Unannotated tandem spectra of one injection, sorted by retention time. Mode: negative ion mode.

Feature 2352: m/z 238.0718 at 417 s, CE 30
- WEAK, 0-8%: 220.0265	72.9437	114.9992	92.0417	73.9443	230.7687
- MEDIUM, 8-33%: 89.0225	59.0125
- STRONG, 33-100%: 91.0383	120.0441

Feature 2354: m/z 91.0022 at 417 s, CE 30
- STRONG, 33-100%: 72.5125	58.5746	64.7642	54.1368	55.4900

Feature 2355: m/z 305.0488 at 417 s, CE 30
- MEDIUM, 8-33%: 262.0386	131.0123	220.9830	261.0437	244.0257
- STRONG, 33-100%: 174.0223	288.0350	287.0383	175.0194	173.0270

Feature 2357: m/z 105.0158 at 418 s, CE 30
- STRONG, 33-100%: 71.7681	105.0179	67.7561	85.9170	61.0557

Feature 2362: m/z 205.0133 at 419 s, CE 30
- WEAK, 0-8%: 175.0193	164.9957	174.0243	161.0223	205.0132	120.9890
- MEDIUM, 8-33%: 131.0122	130.0168
- STRONG, 33-100%: 159.0083	158.0108

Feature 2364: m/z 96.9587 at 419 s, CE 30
- WEAK, 0-8%: 79.9556
- STRONG, 33-100%: 96.9584	78.9574

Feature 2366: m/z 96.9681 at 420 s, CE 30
- WEAK, 0-8%: 79.9559	71.2650
- STRONG, 33-100%: 78.9574

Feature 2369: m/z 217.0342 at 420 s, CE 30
- WEAK, 0-8%: 87.0052	200.0194	130.0153	172.1046	97.0644	113.0031	188.0223	131.0123
- MEDIUM, 8-33%: 86.0083
- STRONG, 33-100%: 217.0328

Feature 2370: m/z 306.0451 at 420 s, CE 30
- MEDIUM, 8-33%: 289.0325	131.0123	287.0396	262.0386	130.0167	263.0352	244.0293
- STRONG, 33-100%: 175.0194	174.0245	288.0338

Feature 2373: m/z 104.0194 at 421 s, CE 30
- STRONG, 33-100%: 71.5161	97.6860	62.5482	84.1127	62.6859	56.0856

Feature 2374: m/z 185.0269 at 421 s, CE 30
- WEAK, 0-8%: 141.0916	79.9557	164.9957	72.9420	76.9271	181.0870	79.0127
- STRONG, 33-100%: 185.0263

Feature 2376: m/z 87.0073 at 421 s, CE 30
- STRONG, 33-100%: 87.0075	72.6692	55.8173

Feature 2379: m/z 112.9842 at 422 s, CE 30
- WEAK, 0-8%: 112.9837
- STRONG, 33-100%: 68.9943

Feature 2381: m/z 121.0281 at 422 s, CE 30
- WEAK, 0-8%: 69.9194	72.2287
- STRONG, 33-100%: 121.0279

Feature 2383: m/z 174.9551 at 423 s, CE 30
- WEAK, 0-8%: 101.0036	154.9915	160.9758	100.0078
- MEDIUM, 8-33%: 174.9554	118.9650
- STRONG, 33-100%: 146.9592

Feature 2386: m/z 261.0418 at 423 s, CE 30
- WEAK, 0-8%: 219.0270	216.0386
- MEDIUM, 8-33%: 129.0199	218.0310	217.0329	261.0397	244.0291	243.0305
- STRONG, 33-100%: 130.0167	131.0123

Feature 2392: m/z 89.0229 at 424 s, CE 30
- WEAK, 0-8%: 71.0123	59.0125	60.0550
- STRONG, 33-100%: 89.0233

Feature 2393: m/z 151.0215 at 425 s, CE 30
- MEDIUM, 8-33%: 130.9924	104.0196	56.9794	65.0450
- STRONG, 33-100%: 105.0157

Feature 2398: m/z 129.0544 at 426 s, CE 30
- STRONG, 33-100%: 112.5781	71.5230	71.4210	126.2760

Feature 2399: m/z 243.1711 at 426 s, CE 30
- WEAK, 0-8%: 129.1019	200.1832	174.9556	128.9962	146.9610	131.0891	182.1549
- MEDIUM, 8-33%: 199.1823
- STRONG, 33-100%: 243.1710	130.0857

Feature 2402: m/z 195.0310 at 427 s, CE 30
- MEDIUM, 8-33%: 89.0034	193.0154	154.9915	195.0302	116.9994	174.9996	61.0087	148.9841
- STRONG, 33-100%: 130.9908	160.8403

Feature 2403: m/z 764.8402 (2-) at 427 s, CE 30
- MEDIUM, 8-33%: 844.4400	209.0934	131.0451
- STRONG, 33-100%: 495.1813	616.3306	380.1593	998.4678	477.1776	198.0882	999.4851

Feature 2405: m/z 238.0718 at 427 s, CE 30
- WEAK, 0-8%: 152.9959	71.0123
- MEDIUM, 8-33%: 89.0232	59.0125
- STRONG, 33-100%: 91.0383	120.0440

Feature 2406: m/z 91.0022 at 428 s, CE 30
- STRONG, 33-100%: 71.8419	60.7478	58.3486	66.6066	79.9509	57.4061	69.6788	52.8583

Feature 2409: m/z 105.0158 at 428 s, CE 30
- STRONG, 33-100%: 72.0642	83.4992	77.3738	81.4659	54.8676

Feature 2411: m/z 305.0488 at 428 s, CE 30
- MEDIUM, 8-33%: 131.0123	209.1280	261.0397
- STRONG, 33-100%: 174.0242	227.1407	288.0341	175.0193	287.0392	130.0854	173.0276

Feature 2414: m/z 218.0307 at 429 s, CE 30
- WEAK, 0-8%: 87.0051	86.0085	200.0194	173.0270	131.0123	198.9824	112.9837	130.0167	201.0159
- STRONG, 33-100%: 218.0311

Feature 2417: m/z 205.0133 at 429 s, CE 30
- WEAK, 0-8%: 164.9957	175.0193	161.0223	174.0243	120.9902	140.9962
- MEDIUM, 8-33%: 131.0121	130.0164
- STRONG, 33-100%: 159.0082	158.0105

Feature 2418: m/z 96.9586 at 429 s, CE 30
- WEAK, 0-8%: 79.9556
- STRONG, 33-100%: 96.9584	78.9574

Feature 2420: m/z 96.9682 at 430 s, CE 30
- WEAK, 0-8%: 79.9557
- STRONG, 33-100%: 78.9574

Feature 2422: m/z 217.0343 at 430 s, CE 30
- WEAK, 0-8%: 87.0047	86.0085	200.0194	197.0006	154.0950	172.0275	130.0153	163.9852	113.0031
- STRONG, 33-100%: 217.0328

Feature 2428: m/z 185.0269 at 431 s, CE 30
- WEAK, 0-8%: 141.0916	121.0092	164.9957	72.0979	87.0075	63.0410
- STRONG, 33-100%: 185.0263

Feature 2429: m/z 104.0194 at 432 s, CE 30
- STRONG, 33-100%: 72.6727	83.9943	81.3008	58.8105

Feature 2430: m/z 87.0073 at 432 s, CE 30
- STRONG, 33-100%: 87.0075	87.1724

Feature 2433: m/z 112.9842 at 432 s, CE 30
- WEAK, 0-8%: 70.4352	112.9837	97.7171
- STRONG, 33-100%: 68.9943

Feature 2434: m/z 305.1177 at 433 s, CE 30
- MEDIUM, 8-33%: 175.0195	173.0270	288.0349	186.1125	209.1309	183.1500
- STRONG, 33-100%: 227.1410	130.0856	174.0244	287.0390

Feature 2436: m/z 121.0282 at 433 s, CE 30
- WEAK, 0-8%: 107.0696	52.0383
- STRONG, 33-100%: 121.0282

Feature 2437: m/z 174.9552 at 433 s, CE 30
- WEAK, 0-8%: 101.0036	154.9915	160.9758	100.0068
- MEDIUM, 8-33%: 174.9557	118.9648
- STRONG, 33-100%: 146.9592

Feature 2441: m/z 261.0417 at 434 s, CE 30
- WEAK, 0-8%: 219.0265
- MEDIUM, 8-33%: 218.0311	129.0198	217.0329	261.0433	243.0309	244.0292
- STRONG, 33-100%: 130.0167	131.0123

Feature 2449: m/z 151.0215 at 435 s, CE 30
- MEDIUM, 8-33%: 104.0196	130.9924	77.0091	118.1128
- STRONG, 33-100%: 105.0158	136.0157

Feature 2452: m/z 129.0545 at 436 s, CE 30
- STRONG, 33-100%: 71.5253	99.2082	52.2591

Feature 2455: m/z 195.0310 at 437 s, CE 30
- MEDIUM, 8-33%: 89.0034	70.8853	154.9915	61.0087	193.0154	151.0387	190.9991	195.0302
- STRONG, 33-100%: 130.9909	160.8409

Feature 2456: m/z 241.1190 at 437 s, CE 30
- WEAK, 0-8%: 157.0080	130.0857	198.1330	82.0281	141.1027	137.0005	220.9861	177.0128
- STRONG, 33-100%: 197.1294	241.1196

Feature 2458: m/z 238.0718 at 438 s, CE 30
- WEAK, 0-8%: 71.0123	70.9091	151.1126	220.0296	121.0471	152.9959
- MEDIUM, 8-33%: 89.0233	59.0124
- STRONG, 33-100%: 91.0382	120.0440

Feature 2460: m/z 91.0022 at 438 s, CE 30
- STRONG, 33-100%: 72.5143	71.7381	53.5715	60.0312

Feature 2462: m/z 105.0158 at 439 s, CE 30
- MEDIUM, 8-33%: 80.2794	54.4098	50.1114	60.7811	91.2934	98.5451
- STRONG, 33-100%: 70.4385

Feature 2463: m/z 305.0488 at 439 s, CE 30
- MEDIUM, 8-33%: 220.9830	131.0123	261.0437	130.0167	244.0257
- STRONG, 33-100%: 174.0242	287.0400	288.0334	175.0193	173.0268

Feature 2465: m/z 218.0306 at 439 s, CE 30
- WEAK, 0-8%: 112.9837	86.0085	200.0194	201.0159	173.0248	71.1032	189.0191	131.0123
- MEDIUM, 8-33%: 87.0051
- STRONG, 33-100%: 218.0311

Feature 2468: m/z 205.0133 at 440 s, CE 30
- WEAK, 0-8%: 164.9950	175.0193	205.0104	174.0221	120.9890
- MEDIUM, 8-33%: 131.0123	130.0166
- STRONG, 33-100%: 159.0082	158.0107

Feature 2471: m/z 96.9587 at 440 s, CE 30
- WEAK, 0-8%: 79.9558
- STRONG, 33-100%: 96.9584	78.9574

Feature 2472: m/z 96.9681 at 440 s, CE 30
- WEAK, 0-8%: 70.7384
- MEDIUM, 8-33%: 79.9557
- STRONG, 33-100%: 78.9574

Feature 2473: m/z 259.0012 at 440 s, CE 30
- MEDIUM, 8-33%: 216.0386	128.0235	195.0043	217.0329	242.0349	198.9824
- STRONG, 33-100%: 129.0199	174.9973	130.0152	154.9916

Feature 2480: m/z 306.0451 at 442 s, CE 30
- MEDIUM, 8-33%: 289.0288	287.0396	131.0123	262.0386	173.0270
- STRONG, 33-100%: 175.0192	174.0245	288.0338	130.0856	227.1379

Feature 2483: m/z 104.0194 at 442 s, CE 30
- STRONG, 33-100%: 74.9293	61.6107	73.6365

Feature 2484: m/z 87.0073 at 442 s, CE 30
- STRONG, 33-100%: 87.0075	72.9426	68.2561	75.5420

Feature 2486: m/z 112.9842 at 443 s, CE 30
- WEAK, 0-8%: 112.9848
- STRONG, 33-100%: 68.9944

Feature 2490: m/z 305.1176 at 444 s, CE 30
- MEDIUM, 8-33%: 287.0389	175.0191	288.0331	173.0269	209.1277	186.1125	262.0386
- STRONG, 33-100%: 227.1407	130.0855	174.0220

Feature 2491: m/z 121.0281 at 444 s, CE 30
- WEAK, 0-8%: 56.3338	62.5557
- STRONG, 33-100%: 121.0281

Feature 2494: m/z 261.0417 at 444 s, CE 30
- WEAK, 0-8%: 219.0259	216.0386
- MEDIUM, 8-33%: 129.0198	218.0310	217.0328	243.0306	261.0427	244.0255
- STRONG, 33-100%: 130.0153	131.0123

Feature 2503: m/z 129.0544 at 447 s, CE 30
- STRONG, 33-100%: 71.5224	67.1252	57.2192	125.8531

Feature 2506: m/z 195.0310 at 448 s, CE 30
- MEDIUM, 8-33%: 89.0033	61.0087	151.0387	195.0302	116.9994	193.0154	107.0486	174.9974
- STRONG, 33-100%: 130.9908	160.8402

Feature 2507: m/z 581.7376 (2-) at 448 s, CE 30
- MEDIUM, 8-33%: 96.0074	469.2016	659.2620	477.1778	87.0552
- STRONG, 33-100%: 209.0938	549.9005	658.2509	180.0652	380.1579

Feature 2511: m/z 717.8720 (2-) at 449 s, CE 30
- MEDIUM, 8-33%: 228.1697	593.3550	790.4341	974.4599	110.0234	399.2409	259.0747
- STRONG, 33-100%: 154.0132	170.0562	789.4457

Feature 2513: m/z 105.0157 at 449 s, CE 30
- STRONG, 33-100%: 72.0642	73.5975

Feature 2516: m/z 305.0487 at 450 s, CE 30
- MEDIUM, 8-33%: 130.0167	286.0413	262.0386	243.0308	220.9830
- STRONG, 33-100%: 174.0243	287.0392	175.0190	288.0339	173.0269

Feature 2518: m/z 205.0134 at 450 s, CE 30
- WEAK, 0-8%: 175.0191	164.9957	174.0221	161.0223	205.0104	140.9962
- MEDIUM, 8-33%: 131.0124	130.0153
- STRONG, 33-100%: 159.0082	158.0107

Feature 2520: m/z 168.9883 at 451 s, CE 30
- WEAK, 0-8%: 59.0172	121.0041
- STRONG, 33-100%: 168.9888

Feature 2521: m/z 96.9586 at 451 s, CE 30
- WEAK, 0-8%: 79.9557
- STRONG, 33-100%: 96.9584	78.9574

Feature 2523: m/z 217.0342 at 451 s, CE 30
- WEAK, 0-8%: 86.0085	87.0052	200.0194	159.0655	199.0224	197.0032	130.0167	158.2070	75.0068
- STRONG, 33-100%: 217.0329

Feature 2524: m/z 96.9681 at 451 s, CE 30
- WEAK, 0-8%: 79.9557
- STRONG, 33-100%: 78.9574

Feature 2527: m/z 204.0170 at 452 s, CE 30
- WEAK, 0-8%: 174.0221	129.0199	175.0193	164.9957	160.0269
- MEDIUM, 8-33%: 131.0122	130.0168	157.0153
- STRONG, 33-100%: 158.0108	159.0065

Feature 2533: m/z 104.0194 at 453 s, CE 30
- MEDIUM, 8-33%: 69.6777	62.3040	91.0712	102.4005	76.4215
- STRONG, 33-100%: 70.4313

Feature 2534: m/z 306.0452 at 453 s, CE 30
- MEDIUM, 8-33%: 262.0386	131.0123	287.0396	289.0287	173.0270	130.0153	244.0257
- STRONG, 33-100%: 175.0196	174.0223	288.0338

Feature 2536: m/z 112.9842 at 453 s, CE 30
- WEAK, 0-8%: 112.9848
- STRONG, 33-100%: 68.9943

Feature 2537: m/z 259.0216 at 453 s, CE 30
- MEDIUM, 8-33%: 169.0433	154.9915	216.0388	259.0229	112.0205	123.0549
- STRONG, 33-100%: 181.0432	129.0199	130.0154	174.9978

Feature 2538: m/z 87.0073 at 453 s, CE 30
- STRONG, 33-100%: 87.0075	72.0822	60.4441	83.5325	74.2553

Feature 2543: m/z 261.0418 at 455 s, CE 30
- WEAK, 0-8%: 219.0260	242.0349
- MEDIUM, 8-33%: 129.0198	218.0311	217.0327	243.0305	244.0257	261.0433
- STRONG, 33-100%: 130.0153	131.0123

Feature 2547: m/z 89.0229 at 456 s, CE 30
- WEAK, 0-8%: 72.3815	71.0123	59.6514	60.5226	65.7371
- STRONG, 33-100%: 89.0233

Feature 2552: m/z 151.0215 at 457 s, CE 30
- MEDIUM, 8-33%: 104.0196	130.9924	136.0157	116.9046
- STRONG, 33-100%: 105.0158

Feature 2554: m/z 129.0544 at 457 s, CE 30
- STRONG, 33-100%: 71.5247	75.9598	115.2370	110.1406	96.2720	67.3600

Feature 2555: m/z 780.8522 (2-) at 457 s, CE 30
- MEDIUM, 8-33%: 659.2439	885.4523	209.0936
- STRONG, 33-100%: 658.2495	485.2887	867.4321	380.1598	198.0880	477.1770	868.4447

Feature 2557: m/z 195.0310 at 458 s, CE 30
- MEDIUM, 8-33%: 160.8400	89.0034	151.0387	174.9996	107.0486	195.0302	154.9915	61.0087	116.9982
- STRONG, 33-100%: 130.9909

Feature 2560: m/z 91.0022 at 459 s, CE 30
- STRONG, 33-100%: 51.1511	65.6180	66.5303

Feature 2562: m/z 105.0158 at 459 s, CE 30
- STRONG, 33-100%: 72.0648	77.9131	105.0169	85.9979	95.1248

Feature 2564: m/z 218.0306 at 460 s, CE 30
- WEAK, 0-8%: 87.0050	86.0084	200.0194	173.0270	112.9837	198.9824	131.0123	172.0275	71.1038
- STRONG, 33-100%: 218.0311

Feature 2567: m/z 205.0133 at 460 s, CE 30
- WEAK, 0-8%: 164.9957	175.0193	120.9890
- MEDIUM, 8-33%: 131.0121	130.0164
- STRONG, 33-100%: 159.0081	158.0106

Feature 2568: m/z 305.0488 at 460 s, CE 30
- MEDIUM, 8-33%: 288.0326	130.0153	220.9830	131.0123	261.0437	262.0386
- STRONG, 33-100%: 174.0239	287.0380	175.0190	173.0271

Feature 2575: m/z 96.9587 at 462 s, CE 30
- WEAK, 0-8%: 79.9557
- STRONG, 33-100%: 96.9584	78.9574

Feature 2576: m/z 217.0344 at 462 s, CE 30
- WEAK, 0-8%: 87.0051	86.0086	200.0194	199.0224	75.0074	130.0153	159.0655	152.9959	172.1046
- STRONG, 33-100%: 217.0329

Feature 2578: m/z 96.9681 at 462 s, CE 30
- WEAK, 0-8%: 79.9555	71.2633
- STRONG, 33-100%: 78.9574

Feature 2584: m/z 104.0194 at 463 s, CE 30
- STRONG, 33-100%: 55.4434	72.0956	81.0470	50.6503

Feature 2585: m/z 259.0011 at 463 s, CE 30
- MEDIUM, 8-33%: 216.0386	195.0043	242.0349	128.0235	217.0329	146.9373
- STRONG, 33-100%: 174.9973	129.0199	130.0168	154.9915

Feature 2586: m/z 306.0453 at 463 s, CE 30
- MEDIUM, 8-33%: 289.0334	130.0167	287.0396	244.0257	131.0123	262.0387	173.0270
- STRONG, 33-100%: 175.0190	174.0224	288.0329

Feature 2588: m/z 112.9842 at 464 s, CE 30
- WEAK, 0-8%: 112.9848	71.8622
- STRONG, 33-100%: 68.9943

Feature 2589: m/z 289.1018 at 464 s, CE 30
- STRONG, 33-100%: 155.0117	225.0068	130.0153	171.0918	205.0104	135.0697	158.8507

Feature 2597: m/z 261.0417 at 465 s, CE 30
- WEAK, 0-8%: 219.0273	216.0386
- MEDIUM, 8-33%: 218.0309	129.0199	217.0326	243.0309	244.0254	261.0432
- STRONG, 33-100%: 130.0167	131.0123

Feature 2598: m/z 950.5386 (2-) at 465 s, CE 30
- MEDIUM, 8-33%: 825.4733	825.9875	840.4758	840.9822
- STRONG, 33-100%: 861.4996	862.0035	846.4922	846.9849	862.5064	847.4980

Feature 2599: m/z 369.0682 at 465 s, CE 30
- STRONG, 33-100%: 364.9536	212.2637	247.7375	72.0109

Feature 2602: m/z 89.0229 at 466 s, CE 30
- WEAK, 0-8%: 59.0125	71.0123	60.9915	56.9154
- STRONG, 33-100%: 89.0233

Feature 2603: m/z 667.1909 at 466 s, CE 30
- MEDIUM, 8-33%: 151.5771	309.7428	67.8387	52.9953	52.5867	64.6108
- STRONG, 33-100%: 289.1033	70.1897

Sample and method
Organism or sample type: Homo sapiens
MS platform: Agilent 6545 QTOF
Genotype: KDM2B knockdown (shKDM2B)
Strain: MDA-MB-231
Extract: 80% methanol
Material: breast cancer cells
Run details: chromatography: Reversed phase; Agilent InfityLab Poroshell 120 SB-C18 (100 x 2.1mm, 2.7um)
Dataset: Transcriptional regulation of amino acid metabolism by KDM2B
